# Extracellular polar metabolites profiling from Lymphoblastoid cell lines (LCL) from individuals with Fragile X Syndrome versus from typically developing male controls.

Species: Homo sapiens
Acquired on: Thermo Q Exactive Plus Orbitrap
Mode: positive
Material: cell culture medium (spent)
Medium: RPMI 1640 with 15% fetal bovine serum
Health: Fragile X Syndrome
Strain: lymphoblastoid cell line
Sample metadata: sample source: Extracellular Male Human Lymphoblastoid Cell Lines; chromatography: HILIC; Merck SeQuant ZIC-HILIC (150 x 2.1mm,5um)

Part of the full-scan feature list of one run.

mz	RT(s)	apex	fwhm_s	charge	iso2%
115.123	291	1.7e6	11	-	-
136.048	291	1.6e6	13	1	-
73.077	291	1.3e6	29	-	-
226.082	291	4.4e5	14	-	-
74.097	292	6.0e6	29	-	-
86.060	292	5.3e6	24	1	-
115.063	292	2.6e6	7	-	-
70.066	294	5.0e5	7	-	-
95.061	295	6.6e5	26	-	-
298.114	295	5.8e5	17	-	-
120.081	296	2.7e7	14	1	-
166.086	296	2.5e7	14	1	-
88.076	296	6.5e6	31	-	-
121.084	296	2.2e6	10	1	-
103.054	296	1.8e6	11	1	-
118.065	296	7.9e5	14	1	-
144.081	296	4.6e5	14	1	-
149.060	296	4.5e5	14	1	-
158.117	299	2.2e7	16	1	-
234.077	299	1.2e6	10	1	-
210.050	299	5.4e5	14	-	-
96.081	301	1.8e6	13	-	-
241.154	301	7.4e5	23	1	-
111.092	302	3.5e6	63	-	-
255.097	302	2.1e6	23	1	-
229.154	302	1.9e6	19	1	-
113.108	304	6.5e6	60	-	-
141.066	304	4.8e6	23	1	-
139.123	304	1.1e6	95	-	-
72.081	305	1.8e6	23	-	-
128.954	305	4.1e5	16	-	-
96.081	306	1.6e6	33	-	-
113.054	306	4.0e5	7	-	-
88.076	309	6.5e6	27	-	-
137.046	309	1.1e6	14	-	-
74.097	312	6.7e6	43	1	-
115.123	312	2.2e6	31	-	-
112.051	314	1.4e7	16	1	-
132.102	314	4.2e6	6	-	-
86.097	314	3.2e6	6	-	-
455.188	314	1.5e6	13	1	4
228.098	315	6.3e5	17	-	-
250.079	318	5.3e5	23	1	-
178.086	319	4.6e5	27	-	-
132.102	322	5.2e7	7	-	-
144.102	322	8.6e6	9	1	1
130.159	322	4.1e6	10	-	-
148.097	322	4.8e5	16	1	-
86.097	324	2.7e7	10	-	-
126.066	324	6.9e5	16	1	-
687.214	325	1.4e6	20	-	-
209.092	325	4.7e5	14	-	-
132.102	326	6.6e7	6	1	-
86.097	326	3.6e7	19	-	-
270.074	326	5.5e5	14	1	-
335.105	328	6.6e6	19	1	5
130.159	328	4.7e6	6	-	-
118.086	328	8.2e5	10	-	-
158.081	329	8.6e5	14	1	-
688.217	329	5.4e5	20	1	-
245.149	329	4.0e5	20	-	-
111.092	334	2.9e6	18	-	-
115.123	334	2.2e6	18	-	-
72.081	334	1.8e6	11	-	-
130.086	335	3.2e6	6	-	-
76.076	335	2.7e6	11	-	-
241.079	335	5.8e5	14	-	-
70.066	335	5.3e5	41	-	-
219.097	336	5.7e5	17	-	-
88.076	338	6.9e6	17	-	-
84.081	338	1.1e6	7	-	-
174.014	338	8.7e5	24	1	-
202.118	339	8.1e5	17	1	-
204.123	341	1.6e7	16	1	-
130.050	341	4.6e6	10	1	-
132.096	341	6.7e5	21	-	-
84.045	342	1.0e6	17	-	-
141.066	342	4.7e5	20	-	-
130.159	344	2.2e7	23	1	-
130.086	344	5.7e6	13	1	-
84.081	344	1.7e6	11	-	-
118.081	344	1.6e6	16	-	-
291.069	344	9.8e5	17	1	-
106.086	344	7.9e5	11	-	-
132.102	345	1.2e8	14	1	-
86.097	345	8.9e7	11	1	-
133.105	345	7.7e6	10	1	-
87.100	345	4.9e6	11	1	-
140.068	345	4.7e6	17	1	-
137.046	345	7.4e5	16	-	-
193.154	345	5.7e5	11	-	-
173.128	345	5.5e5	14	1	-
120.090	346	1.3e6	7	-	-
119.084	346	9.3e5	6	-	-
80.050	346	5.2e5	20	-	-
257.147	349	4.7e6	14	1	-
235.165	349	2.4e6	11	1	-
118.086	351	4.6e8	16	1	-
119.090	351	2.7e7	16	1	-
319.295	351	7.3e5	21	-	-
102.055	351	4.8e5	17	-	-
150.058	352	2.1e7	14	1	4
104.053	352	3.4e6	8	1	5
133.032	353	9.2e6	16	1	6
88.076	353	6.9e6	14	-	-
118.083	353	3.6e6	7	-	-
104.053	353	3.4e6	10	1	5
118.092	353	1.3e6	16	-	-
118.078	353	6.8e5	10	-	-
118.096	353	5.2e5	13	-	-
118.128	353	4.9e5	7	-	-
188.070	355	8.1e6	16	1	-
205.097	355	4.7e6	16	1	-
111.092	355	3.2e6	16	-	-
72.081	355	2.3e6	10	-	-
119.083	355	1.5e6	11	1	-
156.042	355	1.4e6	24	-	-
146.060	355	4.2e5	17	-	-
234.077	356	1.8e6	34	-	-
250.051	356	6.4e5	16	-	-
119.084	359	1.0e6	6	-	-
126.066	359	4.1e5	23	-	-
148.043	359	4.1e5	16	-	-
171.149	361	2.6e6	247	-	-
174.124	361	1.8e6	16	1	-
74.097	362	6.8e6	6	-	-
139.050	363	7.9e5	17	1	-
90.092	363	4.0e5	280	-	-
196.097	365	4.5e5	14	-	-
138.055	368	1.1e6	14	1	-
129.066	369	6.2e5	17	-	-
204.087	371	4.5e5	20	1	-
228.098	372	1.5e6	14	1	-
88.076	374	7.0e6	17	-	-
112.051	374	9.9e5	14	1	-
111.092	375	4.1e6	19	-	-
114.092	375	1.1e6	43	1	-
73.077	375	5.4e5	20	-	-
96.081	378	2.2e6	16	-	-
282.119	378	1.3e6	14	1	-
87.092	378	7.2e5	23	-	-
170.117	378	5.0e5	14	1	-
182.048	379	7.2e5	16	1	-
128.954	379	5.2e5	42	-	-
74.097	381	7.3e6	6	-	-
104.071	381	5.4e6	7	-	-
204.134	382	7.9e6	16	1	1
156.991	382	1.3e6	86	-	-
72.081	384	3.8e6	26	-	-
96.081	384	2.0e6	6	1	-
100.112	384	6.0e5	146	1	-
148.097	385	1.8e6	16	1	-
87.092	385	8.7e5	26	-	-
104.071	387	7.9e6	9	1	-
88.076	387	7.3e6	14	-	-
115.123	387	3.0e6	60	1	-
158.986	387	5.3e5	88	-	-
73.077	387	5.1e5	26	-	-
75.100	387	4.4e5	73	-	-
72.081	388	7.4e6	9	-	-
194.102	391	2.3e6	14	1	2
176.092	391	1.0e6	16	1	-
244.079	391	5.9e5	22	1	-
257.074	391	4.3e5	13	-	-
90.092	392	7.3e5	27	-	-
129.102	394	1.4e6	10	1	-
130.086	394	8.2e5	33	-	-
72.081	395	1.1e7	13	1	-
116.071	397	2.9e7	4	1	-
129.102	398	1.3e6	6	-	-
113.108	399	9.0e6	60	1	-
111.092	399	4.4e6	19	1	-
96.081	399	2.1e6	16	-	-
90.092	399	1.5e6	7	-	-
141.138	399	6.0e5	294	-	-
74.097	401	8.9e6	37	-	-
168.069	401	5.7e5	39	-	-
184.181	401	4.3e5	218	-	-
116.066	404	1.9e6	17	-	-
116.030	405	5.0e5	9	-	-
116.067	407	3.5e6	11	1	-
117.068	407	1.7e6	11	-	-
156.102	407	6.4e5	14	-	-
116.110	407	6.2e5	13	-	-
138.052	408	9.5e5	14	-	-
160.034	408	7.1e5	19	-	-
245.149	408	5.4e5	16	-	-
116.071	410	5.1e8	16	1	-
70.066	410	4.0e7	11	1	-
117.074	410	3.0e7	16	1	-
368.166	410	1.1e6	10	1	-
136.076	411	3.3e6	9	1	-
250.051	411	1.3e6	24	-	-
157.097	411	1.3e6	14	1	-
287.053	411	5.4e5	10	-	-
234.077	412	2.9e6	30	1	7
203.139	412	2.5e6	13	1	-
117.068	412	2.0e6	10	-	-
116.064	412	1.0e6	9	1	27
140.068	412	5.5e5	19	-	-
116.067	414	2.4e6	11	-	-
123.044	414	1.5e6	14	-	-
118.123	414	5.4e5	17	-	-
170.092	415	1.2e7	19	1	-
182.081	415	8.7e6	16	1	-
158.092	415	4.3e6	13	1	-
136.076	415	3.7e6	7	1	-
165.054	415	3.2e6	16	-	-
119.049	415	9.5e5	16	-	-
241.154	415	9.0e5	16	-	-
147.044	415	7.3e5	17	1	-
116.063	415	6.1e5	21	-	-
91.055	415	5.8e5	17	-	-
116.080	415	5.8e5	16	-	-
226.045	415	5.2e5	16	-	-
116.056	415	4.2e5	11	-	-
88.076	417	6.4e6	9	-	-
96.081	417	2.1e6	7	-	-
87.092	417	7.4e5	11	-	-
189.123	417	6.9e5	14	-	-
125.071	417	5.4e5	45	-	-
111.092	420	2.6e6	7	-	-
146.081	420	2.5e6	7	-	-
122.081	420	9.0e5	7	-	-
114.092	421	8.0e5	27	-	-
148.097	422	2.1e6	19	1	2
123.040	422	1.0e6	89	-	-
98.097	422	6.9e5	239	-	-
113.108	424	7.6e6	93	-	-
111.092	424	3.4e6	7	-	-
146.081	424	3.0e6	9	1	-
96.081	424	2.1e6	12	-	-
87.092	424	8.0e5	33	-	-
125.071	424	7.4e5	62	1	-
159.149	424	5.4e5	209	-	-
100.076	424	5.0e5	19	-	-
276.144	424	5.0e5	12	1	-
88.076	425	7.0e6	9	-	-
229.154	425	2.8e6	14	1	-
163.116	427	2.2e6	6	-	-
122.081	427	1.6e6	9	1	-
146.117	428	1.8e6	6	-	-
203.052	428	1.4e6	9	1	-
115.123	430	3.0e6	78	-	-
114.092	430	8.7e5	89	1	-
74.097	431	9.2e6	11	-	-
256.081	433	6.1e5	11	1	-
162.112	434	5.8e7	14	1	-
111.092	434	3.2e6	14	-	-
139.123	434	1.4e6	146	-	-
70.066	434	1.1e6	26	-	-
126.055	434	7.0e5	9	1	-
175.108	435	6.9e6	6	-	-
160.133	435	3.2e6	13	1	-
166.053	435	1.5e6	6	-	-
204.086	435	5.6e5	19	1	-
146.117	437	9.1e6	13	1	-
144.102	437	1.8e6	14	1	-
274.092	437	6.3e5	11	1	-
391.101	437	4.7e5	14	-	-
88.076	438	7.2e6	13	-	-
414.177	440	1.7e6	13	1	3
176.111	440	6.7e5	11	-	-
112.076	440	6.5e5	13	1	-
413.181	440	4.1e5	13	-	-
88.076	441	6.5e6	7	-	-
166.053	441	2.6e6	9	1	4
118.086	441	2.4e6	42	-	-
171.096	441	4.4e5	27	1	-
247.129	441	4.3e5	11	1	-
149.027	441	4.1e5	10	-	-
124.087	443	9.6e5	32	1	-
214.091	443	6.5e5	37	1	-
104.071	445	7.2e5	19	1	-
259.092	445	4.4e5	13	-	-
96.081	448	1.7e6	12	-	-
168.077	450	9.5e5	12	1	-
176.092	457	1.6e6	19	-	-
274.092	460	5.0e5	19	1	-
212.095	461	1.4e7	37	1	-
87.092	463	8.0e5	29	-	-
174.087	463	7.6e5	17	1	-
96.081	466	1.7e6	23	-	-
176.092	467	4.3e6	9	-	-
205.068	467	2.5e6	12	1	-
247.140	468	5.9e6	14	1	1
156.991	468	1.0e6	36	-	-
88.076	470	7.0e6	7	-	-
263.073	470	9.7e5	12	1	-
158.986	470	4.0e5	34	-	-
194.102	471	8.6e6	19	1	1
176.092	473	6.2e6	29	1	-
234.077	473	5.3e6	14	1	4
120.066	473	5.1e6	13	1	-
102.055	473	1.3e6	13	-	-
106.087	473	1.2e6	19	-	-
203.052	473	1.1e6	14	1	-
74.061	474	1.4e6	13	-	-
391.101	474	8.8e5	17	1	-
133.074	474	5.0e5	4	-	-
90.055	476	2.2e6	6	-	-
110.071	476	1.2e6	7	-	-
83.061	476	5.0e5	151	-	-
138.066	477	9.0e5	11	-	-
309.129	477	6.3e5	17	1	-
74.097	479	1.1e7	26	-	-
116.107	479	5.4e5	80	-	-
132.061	479	5.1e5	9	-	-
156.077	480	1.0e7	10	-	-
104.107	480	2.2e6	9	-	-
132.066	481	8.2e7	13	1	1
86.060	481	1.1e7	13	1	-
297.057	481	1.8e6	16	1	11
114.055	481	1.6e6	14	-	-
130.050	481	1.4e6	4	-	-
72.081	483	2.2e6	20	-	-
83.061	483	1.4e6	7	-	-
90.055	484	1.4e7	14	1	-
136.048	484	2.6e6	16	1	-
154.059	484	2.3e6	14	-	-
75.100	484	5.7e5	95	-	-
170.032	484	5.5e5	13	-	-
132.077	486	3.4e8	16	1	-
104.107	486	9.9e6	6	-	-
280.092	486	7.8e6	13	1	2
114.066	486	6.9e6	7	1	-
133.074	486	3.8e6	14	1	-
110.071	486	3.1e6	10	-	-
139.123	486	1.1e6	47	-	-
86.097	486	8.6e5	150	-	-
296.066	486	8.6e5	14	1	-
263.146	486	7.7e5	11	-	-
258.110	487	2.6e7	14	1	1
90.055	487	1.3e7	7	1	-
169.058	487	4.0e6	6	-	-
343.164	487	5.5e5	19	1	-
84.045	489	1.1e7	6	-	-
132.069	489	6.9e5	10	-	-
129.066	491	2.1e7	13	1	-
83.061	491	3.6e6	11	1	-
96.081	491	1.7e6	67	-	-
105.111	491	5.6e5	14	-	-
111.055	491	4.3e5	20	-	-
348.070	493	7.8e5	13	-	-
130.069	494	1.1e6	7	-	-
84.045	496	6.2e7	9	1	-
131.053	496	1.4e7	6	1	-
229.118	496	3.2e6	14	1	-
151.048	496	2.5e6	11	-	-
146.092	496	2.0e6	6	-	-
84.045	497	6.4e7	10	1	-
130.055	497	2.1e6	16	-	-
147.082	497	2.1e6	14	1	97
130.056	497	8.9e5	16	-	-
147.084	497	7.8e5	16	1	39
371.046	497	5.0e5	18	-	-
147.068	497	5.0e5	13	-	-
147.066	497	4.1e5	20	-	-
133.061	498	5.8e6	6	-	-
102.055	498	1.8e6	11	-	-
131.047	498	1.2e6	13	-	-
126.022	498	1.0e6	14	-	-
173.092	498	8.7e5	16	-	-
315.114	498	6.7e5	18	1	-
244.022	498	5.2e5	13	-	-
79.042	498	4.5e5	16	-	-
130.050	500	3.0e8	16	1	1
147.076	500	2.7e8	16	1	1
84.045	500	7.7e7	10	-	-
171.076	500	9.2e6	16	1	-
101.071	500	7.9e6	16	1	-
148.073	500	2.0e6	17	1	-
152.032	500	1.8e6	23	-	-
87.056	500	9.9e5	7	-	-
349.064	500	7.9e5	13	-	-
85.029	500	6.2e5	16	-	-
80.050	500	6.1e5	18	-	-
128.071	500	4.6e5	23	-	-
146.081	500	4.5e5	14	-	-
335.049	500	4.5e5	14	-	-
115.123	501	2.7e6	6	-	-
72.081	501	2.3e6	7	-	-
156.066	501	5.2e5	13	-	-
129.066	503	4.7e6	13	-	-
70.066	503	6.0e5	36	-	-
84.048	503	4.3e5	13	-	-
146.092	504	3.6e6	11	1	-
116.034	504	6.8e5	14	-	-
185.032	504	6.0e5	23	-	-
169.058	506	1.3e7	23	1	-
74.097	506	1.1e7	11	-	-
88.076	506	7.0e6	14	-	-
151.048	506	3.1e6	13	-	-
87.056	506	1.7e6	10	-	-
454.109	506	9.3e5	14	1	-
177.123	506	8.7e5	14	-	-
190.118	506	6.4e5	23	-	-
186.017	506	4.1e5	14	-	-
133.061	507	9.8e6	11	1	-
191.040	507	1.1e6	24	1	-
